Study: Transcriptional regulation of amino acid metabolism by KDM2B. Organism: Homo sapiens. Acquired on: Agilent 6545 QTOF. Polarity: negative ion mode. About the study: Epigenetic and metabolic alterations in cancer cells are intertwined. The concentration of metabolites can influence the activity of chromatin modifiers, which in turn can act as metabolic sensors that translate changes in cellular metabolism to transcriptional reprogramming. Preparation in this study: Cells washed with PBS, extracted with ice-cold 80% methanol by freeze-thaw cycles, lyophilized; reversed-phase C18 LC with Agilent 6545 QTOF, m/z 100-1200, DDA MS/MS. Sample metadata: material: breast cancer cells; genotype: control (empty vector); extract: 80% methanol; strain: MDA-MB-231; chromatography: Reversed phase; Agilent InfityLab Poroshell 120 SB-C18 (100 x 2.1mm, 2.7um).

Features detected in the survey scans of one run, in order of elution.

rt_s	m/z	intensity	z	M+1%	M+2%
271	348.062	1.4e5	1	12	-
271	243.103	1.2e5	-	-	-
271	344.146	1.0e5	-	-	-
271	288.106	8.8e4	-	-	-
271	280.076	7.9e4	-	-	-
271	301.108	7.5e4	-	-	-
271	331.118	7.2e4	-	-	-
271	306.992	6.7e4	-	-	-
271	419.161	6.3e4	-	-	-
271	444.203	6.1e4	-	-	-
271	294.120	6.0e4	-	-	-
271	320.116	5.7e4	-	-	-
271	272.023	5.6e4	-	-	-
271	408.935	5.6e4	-	-	-
271	322.095	4.2e4	-	-	-
271	346.962	3.6e4	-	-	-
272	193.815	6.3e4	-	-	-
273	464.225	5.9e4	1	26	-
274	227.103	9.1e4	1	14	-
274	372.141	4.2e4	1	24	-
274	383.060	5.1e4	1	19	15
275	194.034	2.4e5	-	-	-
275	207.930	6.5e4	-	-	-
275	288.062	3.6e4	-	-	-
276	127.000	3.7e4	-	-	-
278	223.848	1.2e5	1	11	-
278	279.084	7.7e4	-	-	-
278	205.839	7.7e4	-	-	-
279	380.183	1.2e5	1	16	-
279	231.879	5.2e4	-	-	-
280	185.056	1.4e5	-	-	-
280	197.056	8.2e4	1	9	-
280	267.021	4.1e4	-	-	-
280	491.183	8.8e4	1	21	-
281	161.045	1.4e5	-	-	-
281	357.089	9.9e4	1	11	-
281	146.026	6.3e4	-	-	-
282	229.156	6.1e4	1	10	-
283	133.030	1.0e5	-	-	-
283	233.096	1.1e5	-	-	-
283	481.107	7.2e4	1	20	15
284	177.844	7.3e4	-	-	-
285	222.852	4.1e4	-	-	-
286	206.048	4.3e4	-	-	-
286	221.025	3.9e4	-	-	-
287	432.108	5.8e4	1	17	-
287	225.846	4.3e4	-	-	-
288	221.851	1.4e5	-	-	-
288	179.841	6.8e4	-	-	-
288	231.931	5.7e4	-	-	-
289	204.087	2.7e5	-	-	-
289	198.935	2.3e5	-	-	-
289	454.645	5.4e4	2	34	-
290	102.955	6.9e4	-	-	-
290	822.403	4.3e4	1	41	12
290	116.034	8.6e4	-	-	-
291	259.048	5.5e4	-	-	-
292	305.081	1.2e5	-	-	-
292	161.025	1.1e5	-	-	-
292	258.146	1.1e5	-	-	-
292	207.931	6.9e4	-	-	-
292	249.021	5.6e4	-	-	-
292	166.014	4.0e4	-	-	-
293	176.024	1.5e5	-	-	-
293	236.092	1.0e5	-	-	-
293	385.257	7.0e4	1	20	-
293	231.087	6.1e4	-	-	-
294	235.925	1.6e5	-	-	-
294	229.882	8.0e4	-	-	-
294	248.025	4.7e4	-	-	-
294	127.000	4.1e4	-	-	-
295	382.101	1.0e5	1	13	-
295	241.010	6.7e4	-	-	-
295	232.064	3.9e4	-	-	-
295	204.017	1.7e5	-	-	-
295	502.252	1.1e5	1	22	4
295	390.134	7.0e4	-	-	-
295	170.832	5.7e4	-	-	-
295	228.885	4.4e4	-	-	-
295	168.835	3.7e4	-	-	-
297	162.838	1.9e5	1	3	-
298	160.841	1.9e5	-	-	-
298	241.920	5.7e4	-	-	-
298	185.042	3.8e4	-	-	-
298	182.896	3.8e4	-	-	-
298	243.917	3.7e4	-	-	-
298	187.060	1.3e5	-	-	-
298	275.072	3.5e4	-	-	-
299	231.066	1.5e5	-	-	-
299	229.072	4.1e4	-	-	-
299	274.077	3.6e4	-	-	-
299	434.214	3.5e4	1	27	-
300	230.069	1.0e5	-	-	-
300	221.025	5.1e4	-	-	-
300	279.021	8.0e4	-	-	-
301	292.130	3.0e5	1	13	-
301	365.136	9.5e4	1	19	-
301	190.018	7.8e4	-	-	-
301	189.018	6.5e4	-	-	-
301	507.096	5.7e4	1	35	-
301	287.044	4.6e4	-	-	-
301	338.983	4.2e4	-	-	-
301	233.030	3.6e4	-	-	-
301	142.065	3.6e4	-	-	-
301	394.010	3.6e4	1	23	-
302	239.059	3.2e5	1	13	-
302	349.014	2.1e5	1	15	8
302	333.040	1.2e5	1	15	-
302	116.049	1.2e5	-	-	-
302	429.155	1.2e5	1	24	-
302	234.026	8.3e4	-	-	-
302	301.059	8.2e4	-	-	-
302	220.029	6.7e4	-	-	-
302	235.022	6.5e4	-	-	-
302	357.021	5.6e4	1	18	13
302	188.022	5.5e4	-	-	-
302	208.031	3.9e4	-	-	-
302	443.149	3.6e4	1	17	-
302	182.987	3.5e4	-	-	-
302	221.092	1.3e5	1	13	-
302	202.038	5.7e4	-	-	-
303	337.104	4.3e4	1	21	-
303	190.001	5.9e4	-	-	-
305	401.168	6.9e4	1	19	-
305	268.083	5.2e4	-	-	-
305	171.065	3.6e4	-	-	-
306	178.977	3.8e4	-	-	-
306	145.030	3.2e5	-	-	-
306	293.151	1.2e5	1	19	-
308	199.804	2.4e5	-	-	-
308	205.839	6.0e4	-	-	-
308	223.848	1.0e5	-	-	-
308	229.156	1.0e5	1	11	-
308	201.801	5.8e4	-	-	-
309	177.844	6.7e4	-	-	-
310	179.841	6.2e4	-	-	-
311	171.011	9.6e4	-	-	-
311	305.915	6.7e4	-	-	-
311	295.060	5.4e4	-	-	-
311	203.021	5.3e4	-	-	-
311	390.134	5.1e4	1	20	-
311	341.892	4.5e4	1	10	76
311	307.912	3.9e4	-	-	-
312	249.038	7.8e4	1	23	-
312	135.044	6.8e4	-	-	-
312	294.065	3.9e4	-	-	-
313	345.178	6.1e4	1	23	-
314	188.932	4.3e4	-	-	-
314	225.846	3.6e4	-	-	-
316	229.882	7.1e4	-	-	-
316	221.851	1.0e5	-	-	-
316	158.081	6.5e4	-	-	-
316	504.214	4.7e4	1	21	-
317	319.096	3.8e4	-	-	-
317	197.048	4.5e4	1	10	-
318	227.103	1.7e5	1	9	-
318	99.044	8.2e4	-	-	-
320	188.038	5.9e4	-	-	-
321	203.020	5.4e4	-	-	-
321	350.897	7.5e4	1	11	94
321	226.031	4.6e4	-	-	-
322	142.050	4.5e4	-	-	-
322	258.042	4.3e4	-	-	-
323	220.065	9.9e4	-	-	-
323	302.136	4.5e4	-	-	-
323	422.193	1.1e5	1	25	-
323	102.955	7.9e4	-	-	-
324	170.832	6.7e4	-	-	-
324	99.007	6.6e4	-	-	-
325	188.932	4.8e4	-	-	-
325	135.009	5.0e4	-	-	-
326	291.099	1.2e5	-	-	-
327	189.018	4.4e4	-	-	-
327	411.188	9.2e4	1	22	-
328	330.167	8.7e4	1	14	-
330	228.885	3.9e4	-	-	-
331	157.049	1.7e5	-	-	-
331	127.000	4.1e4	-	-	-
333	250.075	4.5e4	-	-	-
334	144.065	1.6e5	-	-	-
334	158.081	2.3e5	-	-	-
334	300.904	1.2e5	1	7	73
334	98.060	1.0e5	-	-	-
334	171.065	5.9e4	-	-	-
334	178.034	5.2e4	-	-	-
334	388.173	4.6e4	1	17	-
335	203.034	6.4e4	-	-	-
335	265.133	6.8e4	1	13	-
336	188.022	4.2e4	-	-	-
337	267.080	9.4e4	1	16	-
337	296.082	9.0e4	-	-	-
337	189.018	5.4e4	-	-	-
337	178.977	4.6e4	-	-	-
337	182.896	4.1e4	-	-	-
337	127.075	3.6e4	-	-	-
337	130.016	3.4e4	-	-	-
338	166.923	3.9e4	-	-	-
339	215.056	3.7e4	-	-	-
340	103.039	6.9e4	-	-	-
341	252.087	1.2e5	-	-	-
341	235.022	6.3e4	-	-	-
341	293.151	4.0e4	-	-	-
341	257.049	3.9e4	-	-	-
342	144.065	1.5e5	-	-	-
342	176.024	9.8e4	-	-	-
342	98.023	5.3e4	-	-	-
342	125.059	3.6e4	-	-	-
344	102.955	7.5e4	-	-	-
344	158.978	9.8e4	-	-	-
344	615.210	4.8e4	1	30	-
346	525.166	5.7e4	1	24	-
348	274.986	1.1e5	-	-	-
348	244.985	3.8e4	-	-	-
348	197.042	1.8e5	1	10	-
348	235.080	1.0e5	-	-	-
348	187.014	4.7e4	-	-	-
350	188.092	2.6e5	-	-	-
351	260.045	8.4e4	-	-	-
351	103.039	7.2e4	-	-	-
352	333.092	1.7e5	1	20	-
353	215.082	9.6e4	-	-	-
353	220.029	7.3e4	-	-	-
355	245.102	1.4e5	-	-	-
355	127.075	4.6e4	-	-	-
356	255.087	4.4e4	-	-	-
356	199.072	3.7e4	-	-	-
357	220.065	1.5e5	-	-	-
357	131.034	8.4e4	-	-	-
360	525.166	8.1e4	1	28	-
360	419.161	5.4e4	1	16	-
361	225.088	1.0e5	1	12	-
361	127.000	3.8e4	-	-	-
362	642.322	7.5e4	1	30	-
364	382.550	1.6e5	-	-	-
364	161.045	6.3e4	-	-	-
364	182.987	3.8e4	-	-	-
364	422.157	8.5e4	1	23	-
364	187.060	3.7e4	-	-	-
365	336.156	1.5e5	1	19	-
365	235.022	6.6e4	-	-	-
365	318.109	4.6e4	-	-	-
366	245.103	1.4e5	1	14	-
366	178.977	4.3e4	-	-	-
366	383.052	5.2e4	-	-	-
367	169.991	1.5e5	-	-	-
367	126.001	9.0e4	-	-	-
368	182.896	3.8e4	-	-	-
370	293.151	1.7e5	1	18	-
371	252.087	3.1e5	1	13	-
371	327.135	6.9e4	1	18	-
373	356.183	5.6e4	1	22	-
374	197.042	1.6e5	1	7	-
374	235.080	1.0e5	-	-	-
374	172.829	3.6e4	-	-	-
374	651.293	2.2e5	2	61	-
374	274.986	1.0e5	-	-	-
374	411.127	6.0e4	1	18	-
374	187.014	4.6e4	-	-	-
375	201.076	1.0e5	-	-	-
377	190.018	5.7e4	-	-	-
377	233.043	4.7e4	-	-	-
377	188.022	4.4e4	-	-	-
378	905.476	1.6e5	1	49	13
379	219.562	2.4e5	1	2	-
379	419.161	4.6e4	1	28	-
379	229.071	3.5e4	-	-	-
381	287.125	7.9e4	-	-	-
382	407.194	1.6e5	1	17	3
383	172.097	3.4e4	-	-	-
384	346.129	3.6e4	-	-	-
385	299.117	4.3e4	1	17	-
386	221.851	6.6e4	-	-	-
390	784.151	2.3e5	-	-	-
390	699.321	8.0e4	2	78	-
392	500.309	1.8e5	1	23	4
392	390.167	1.7e5	1	19	4
392	785.152	7.2e4	-	-	-
393	302.151	1.4e5	-	-	-
393	180.899	1.3e5	-	-	-
394	295.112	7.9e4	1	15	-
396	630.787	9.1e4	2	59	-
397	356.092	8.6e4	-	-	-
397	221.851	6.5e4	-	-	-
397	189.018	5.5e4	-	-	-
397	243.087	5.9e4	-	-	-
398	188.932	5.3e4	-	-	-
398	136.908	5.1e4	-	-	-
399	331.140	5.4e4	-	-	-
399	358.199	4.6e4	-	-	-
400	432.097	3.8e4	1	20	-
400	228.043	4.3e4	-	-	-
401	130.991	8.4e4	-	-	-
401	706.218	4.4e4	1	29	11
401	254.067	4.4e4	-	-	-
401	290.125	4.2e4	-	-	-
402	103.039	6.6e4	-	-	-
402	812.324	4.9e4	1	43	20
402	569.294	3.5e4	1	32	-
402	187.006	2.7e5	-	-	-
402	101.023	1.3e5	-	-	-
403	303.109	3.6e4	-	-	-
404	163.039	1.6e5	-	-	-
404	164.835	9.3e4	-	-	-
404	316.187	8.2e4	-	-	-
405	193.016	4.5e4	-	-	-
405	680.316	3.9e4	2	76	-
405	101.004	1.3e5	-	-	-
407	164.926	9.5e4	-	-	-
407	101.023	1.3e5	-	-	-
408	231.050	4.0e4	-	-	-
408	231.087	3.5e4	-	-	-
409	130.991	8.3e4	-	-	-
410	154.013	3.8e4	-	-	-
410	243.087	6.6e4	1	11	-
410	189.018	5.5e4	-	-	-
412	168.835	4.8e4	-	-	-
413	607.258	8.2e4	1	25	11
413	270.025	7.3e4	-	-	-
414	453.145	5.9e4	1	21	-
416	215.092	3.0e5	-	-	-
416	487.195	4.5e4	1	27	-
417	231.087	3.8e4	-	-	-
417	241.119	1.9e5	1	12	-
418	472.242	9.1e4	1	21	-
419	164.835	9.9e4	-	-	-
419	185.027	2.0e5	1	10	-
419	229.108	9.4e4	1	15	-
419	759.391	4.3e4	1	34	-
421	189.018	5.5e4	-	-	-
422	170.986	3.7e4	-	-	-
423	505.198	1.1e5	1	21	-
423	164.926	9.8e4	-	-	-
423	158.081	9.6e4	-	-	-
423	385.246	4.6e4	1	18	-
423	271.119	3.5e4	-	-	-
424	300.193	1.2e5	-	-	-
424	419.161	5.1e4	1	17	-
426	599.352	1.4e5	1	28	6
426	362.176	1.3e5	1	16	4
426	257.103	6.2e4	-	-	-
428	764.839	1.1e5	2	72	-
428	130.991	7.8e4	-	-	-
429	455.252	8.4e4	1	22	-
429	295.112	5.0e4	1	16	-
430	279.148	9.2e4	1	15	-
430	235.022	6.6e4	-	-	-
431	188.997	5.8e4	-	-	-
433	120.044	3.8e4	-	-	-
435	252.087	2.1e5	1	15	-
435	164.835	9.2e4	-	-	-
435	585.220	8.3e4	1	36	10
435	158.011	5.8e4	-	-	-
436	321.109	3.5e4	1	25	-
437	244.085	6.1e4	-	-	-
438	243.087	5.1e4	-	-	-
438	135.044	3.9e4	-	-	-
438	158.081	1.2e5	-	-	-
439	239.059	1.1e5	1	8	-
439	317.124	7.9e4	-	-	-
439	399.273	4.2e4	1	21	-
440	323.070	4.2e4	1	21	-
440	344.183	3.9e4	-	-	-
440	277.156	3.4e4	-	-	-
441	300.193	3.6e4	-	-	-
441	245.103	3.5e4	-	-	-
444	164.926	9.7e4	-	-	-
444	162.981	5.5e4	-	-	-
445	287.114	6.9e4	-	-	-
446	159.007	1.0e5	-	-	-
446	316.187	5.9e4	-	-	-
446	239.092	4.0e4	1	17	-
448	375.166	8.2e4	1	20	-
448	581.737	6.2e4	2	73	-
448	188.997	5.3e4	-	-	-
448	170.986	3.8e4	-	-	-
448	165.020	6.8e4	-	-	-
448	188.932	5.1e4	-	-	-
448	546.219	4.0e4	2	37	-
449	244.085	4.2e4	-	-	-
450	358.199	6.8e4	-	-	-
450	172.097	5.1e4	-	-	-
451	247.028	4.4e4	-	-	-
451	421.137	3.5e4	-	-	-
452	254.021	1.1e5	-	-	-
453	435.224	8.1e4	1	29	-
453	277.156	1.6e5	1	17	-
455	127.000	4.5e4	-	-	-
456	188.022	4.9e4	-	-	-
456	271.021	3.4e4	-	-	-
457	187.060	4.9e4	-	-	-
457	394.198	4.9e4	1	22	-
457	273.098	1.6e5	-	-	-
458	334.177	8.5e4	1	22	-
458	780.851	5.8e4	2	89	-
458	170.986	4.0e4	-	-	-
458	321.057	3.4e4	-	-	-
458	158.978	1.1e5	-	-	-
459	351.102	4.0e4	1	26	-
460	301.129	4.2e4	-	-	-
461	481.213	1.4e5	1	27	-
